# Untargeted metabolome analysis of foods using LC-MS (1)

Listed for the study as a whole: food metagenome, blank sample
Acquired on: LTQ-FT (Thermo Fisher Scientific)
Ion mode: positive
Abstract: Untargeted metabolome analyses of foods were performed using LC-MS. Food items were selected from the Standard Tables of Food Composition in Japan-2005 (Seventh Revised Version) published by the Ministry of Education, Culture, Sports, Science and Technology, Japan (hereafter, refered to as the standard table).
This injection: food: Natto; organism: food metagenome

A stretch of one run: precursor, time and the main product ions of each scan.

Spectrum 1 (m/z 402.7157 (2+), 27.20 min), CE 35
119.946, 28
219.151, 175
247.021, 311
362.229, 21
393.684, 47
443.389, 24
558.330, 999
559.520, 45
561.191, 27
657.467, 31

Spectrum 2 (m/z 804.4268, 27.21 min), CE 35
244.146, 66
297.168, 21
315.169, 59
354.411, 66
355.407, 73
358.195, 21
369.309, 28
372.272, 54
427.263, 40
433.162, 44
443.290, 320
444.092, 33
445.226, 27
462.305, 137
473.151, 20
498.290, 32
515.285, 24
516.265, 73
523.405, 25
526.198, 37
533.286, 128
540.312, 56
541.454, 75
543.307, 146
544.279, 88
558.370, 999
561.374, 588
657.495, 29
658.427, 33
768.731, 50
769.579, 92
785.764, 65
786.502, 243
787.534, 93

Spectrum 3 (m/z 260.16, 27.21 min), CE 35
242.145, 999
243.064, 835

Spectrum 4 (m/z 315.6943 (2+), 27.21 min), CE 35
158.996, 158
186.958, 414
188.025, 22
331.342, 43
444.358, 999
445.396, 221

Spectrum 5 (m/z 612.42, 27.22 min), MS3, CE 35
195.160, 52
225.905, 86
244.219, 88
256.309, 65
257.308, 40
278.228, 128
280.189, 136
283.033, 32
295.410, 47
296.324, 199
301.364, 86
305.539, 56
313.278, 310
323.307, 105
331.367, 44
341.440, 46
362.500, 33
369.255, 93
395.301, 41
396.359, 37
408.320, 387
409.411, 38
414.516, 42
424.583, 32
426.336, 999
427.499, 73
466.276, 358
484.608, 57
509.425, 55
535.346, 50
553.533, 54
569.299, 36
576.505, 214
577.445, 74
594.409, 799
595.260, 160

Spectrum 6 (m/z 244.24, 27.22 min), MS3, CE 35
84.029, 24
129.046, 167
147.033, 105
181.138, 138
199.132, 55
209.176, 43
226.151, 999
227.237, 65

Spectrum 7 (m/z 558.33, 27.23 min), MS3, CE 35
187.080, 20
208.127, 27
209.208, 24
226.177, 173
244.180, 566
315.178, 114
354.273, 76
355.329, 66
364.418, 21
372.422, 44
412.354, 21
443.321, 699
495.357, 22
506.354, 41
513.365, 46
523.395, 40
540.480, 326
541.408, 999

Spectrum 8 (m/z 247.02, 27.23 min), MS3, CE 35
219.153, 999

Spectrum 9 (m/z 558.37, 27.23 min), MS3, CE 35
170.238, 25
187.033, 43
226.035, 217
236.154, 29
244.173, 724
287.261, 46
315.160, 276
336.301, 43
349.137, 29
354.387, 135
355.330, 180
372.251, 114
373.372, 23
384.287, 35
394.266, 23
395.267, 54
408.292, 33
413.225, 20
443.357, 626
513.622, 89
523.279, 40
540.332, 165
541.391, 999

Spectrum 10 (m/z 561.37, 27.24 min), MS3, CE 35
187.069, 77
247.126, 120
269.211, 30
273.206, 22
286.066, 148
315.193, 516
330.232, 45
343.347, 70
357.986, 209
375.223, 148
384.264, 30
393.366, 26
397.319, 24
405.372, 96
414.387, 43
415.271, 31
415.878, 26
427.396, 84
432.049, 49
433.393, 309
444.052, 70
445.348, 163
450.468, 32
461.028, 44
462.257, 334
472.454, 217
489.671, 81
490.535, 54
497.209, 33
514.689, 29
516.219, 323
526.144, 287
533.268, 519
543.288, 999
544.341, 928
545.441, 88

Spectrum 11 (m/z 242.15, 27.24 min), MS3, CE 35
82.959, 49
128.925, 60
196.186, 999
224.080, 69

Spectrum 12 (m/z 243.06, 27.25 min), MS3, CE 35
131.993, 125
196.207, 133
197.082, 999
225.089, 715

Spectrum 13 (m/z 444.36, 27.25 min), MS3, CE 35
226.192, 36
244.186, 160
341.304, 26
408.352, 69
409.403, 40
414.454, 27
426.298, 999

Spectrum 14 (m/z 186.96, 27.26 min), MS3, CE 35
158.998, 999

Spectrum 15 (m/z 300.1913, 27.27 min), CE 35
183.026, 110
187.051, 999
211.064, 699
282.173, 45

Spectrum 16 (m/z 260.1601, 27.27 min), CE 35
242.134, 999
243.102, 873

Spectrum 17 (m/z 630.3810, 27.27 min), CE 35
201.090, 42
209.204, 44
226.125, 190
227.164, 53
244.135, 899
245.104, 163
255.105, 42
255.941, 39
296.247, 34
298.194, 35
300.100, 59
301.192, 61
313.282, 41
331.223, 830
332.349, 205
369.266, 58
370.204, 36
385.158, 40
387.242, 183
388.302, 45
408.361, 39
409.395, 48
426.308, 260
427.414, 99
444.312, 376
445.393, 186
466.382, 55
484.477, 66
485.410, 31
594.528, 76
595.441, 45
596.286, 37
600.479, 127
601.591, 84
612.472, 999
613.476, 734

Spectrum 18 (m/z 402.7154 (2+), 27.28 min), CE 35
219.110, 187
247.077, 307
393.826, 31
558.352, 999
559.382, 36
657.433, 51

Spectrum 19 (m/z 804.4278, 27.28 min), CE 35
244.260, 68
315.225, 60
354.319, 59
355.299, 60
369.253, 20
372.328, 50
393.107, 20
417.298, 24
426.401, 24
433.335, 35
443.272, 286
444.001, 29
445.137, 35
450.247, 28
462.195, 149
498.381, 49
515.157, 33
516.197, 84
526.179, 33
533.281, 125
540.407, 46
541.361, 106
543.301, 118
544.223, 79
558.397, 999
561.292, 545
750.271, 21
768.579, 60
769.554, 108
785.348, 23
786.435, 287
787.382, 99

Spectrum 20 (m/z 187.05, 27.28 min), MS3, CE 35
69.895, 999
140.945, 29
168.921, 76

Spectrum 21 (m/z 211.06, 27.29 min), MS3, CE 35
125.877, 61
142.931, 22
167.047, 44
182.999, 999
194.243, 29

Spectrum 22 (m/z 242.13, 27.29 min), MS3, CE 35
82.981, 83
129.050, 40
196.167, 999
224.195, 34

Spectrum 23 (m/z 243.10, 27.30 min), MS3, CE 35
132.040, 134
196.994, 999
225.021, 759

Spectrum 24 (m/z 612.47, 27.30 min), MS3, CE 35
226.327, 141
244.087, 72
250.034, 98
256.212, 110
263.312, 34
278.298, 89
280.093, 74
283.235, 33
296.242, 193
301.131, 98
313.243, 169
323.236, 44
341.253, 93
351.287, 41
357.542, 71
372.324, 71
379.500, 37
387.174, 31
408.410, 606
409.377, 161
414.248, 72
426.283, 999
427.269, 119
429.392, 33
438.324, 30
466.377, 555
467.009, 67
523.431, 44
543.662, 81
553.309, 32
564.267, 29
576.614, 263
577.498, 36
582.485, 98
594.382, 821
595.310, 155

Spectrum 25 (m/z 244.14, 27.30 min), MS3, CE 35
83.993, 28
129.119, 164
147.052, 75
181.079, 76
199.076, 51
209.188, 47
226.096, 999
227.122, 66

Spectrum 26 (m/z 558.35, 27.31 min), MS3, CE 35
187.054, 49
203.838, 30
226.139, 261
244.105, 748
297.098, 48
315.262, 111
354.408, 94
355.344, 134
372.306, 72
412.242, 58
443.384, 830
495.453, 27
496.277, 20
513.496, 31
523.283, 69
540.380, 183
541.436, 999

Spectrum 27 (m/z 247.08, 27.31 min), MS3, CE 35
219.096, 999

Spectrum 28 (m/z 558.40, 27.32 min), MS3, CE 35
187.087, 21
209.073, 49
226.236, 220
244.212, 472
287.004, 26
315.270, 56
354.307, 243
355.234, 203
372.274, 94
394.158, 23
443.380, 822
513.549, 79
523.409, 126
540.230, 316
541.357, 999

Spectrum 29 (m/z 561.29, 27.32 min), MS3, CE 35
183.032, 36
187.127, 71
200.055, 135
247.073, 74
258.410, 23
276.344, 112
286.348, 69
287.117, 23
297.123, 26
304.024, 35
315.103, 538
315.859, 24
330.046, 76
358.270, 94
393.111, 90
405.482, 53
427.293, 42
433.200, 138
444.889, 67
455.322, 58
462.265, 848
472.177, 47
473.269, 43
489.846, 37
490.506, 33
498.326, 120
515.323, 209
516.315, 597
525.469, 31
526.289, 138
533.204, 734
543.397, 999
544.291, 850

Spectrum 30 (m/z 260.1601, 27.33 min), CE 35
242.158, 999
243.090, 909

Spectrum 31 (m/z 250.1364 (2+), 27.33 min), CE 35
120.006, 33
156.077, 73
219.107, 999
220.167, 26
235.111, 944
241.188, 21
352.219, 119

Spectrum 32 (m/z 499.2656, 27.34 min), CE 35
155.986, 21
235.121, 540
253.101, 999
481.318, 47

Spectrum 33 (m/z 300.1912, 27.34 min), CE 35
183.021, 127
187.094, 999
211.073, 674
282.262, 28

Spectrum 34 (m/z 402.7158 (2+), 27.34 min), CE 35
219.111, 162
246.990, 286
255.202, 21
393.804, 27
558.352, 999
559.436, 25
657.472, 48

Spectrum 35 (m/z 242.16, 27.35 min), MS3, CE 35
82.987, 76
128.985, 41
196.094, 999
224.140, 49

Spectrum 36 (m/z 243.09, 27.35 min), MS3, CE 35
132.066, 127
196.214, 183
197.110, 999
224.975, 695

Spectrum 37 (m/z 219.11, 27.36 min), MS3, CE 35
71.987, 53
99.859, 20
120.037, 999
174.164, 106

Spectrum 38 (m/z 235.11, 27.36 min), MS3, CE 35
69.852, 44
110.008, 551
137.926, 204
162.053, 760
166.039, 999
190.039, 272
191.161, 57
207.185, 719
217.213, 374
218.174, 72

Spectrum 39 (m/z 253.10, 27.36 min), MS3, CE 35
156.106, 23
235.123, 999

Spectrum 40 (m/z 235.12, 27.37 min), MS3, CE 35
69.844, 21
95.144, 34
109.948, 405
122.141, 28
137.983, 212
147.299, 31
162.077, 912
165.995, 999
189.951, 266
190.648, 33
207.141, 798
217.196, 297
218.205, 33
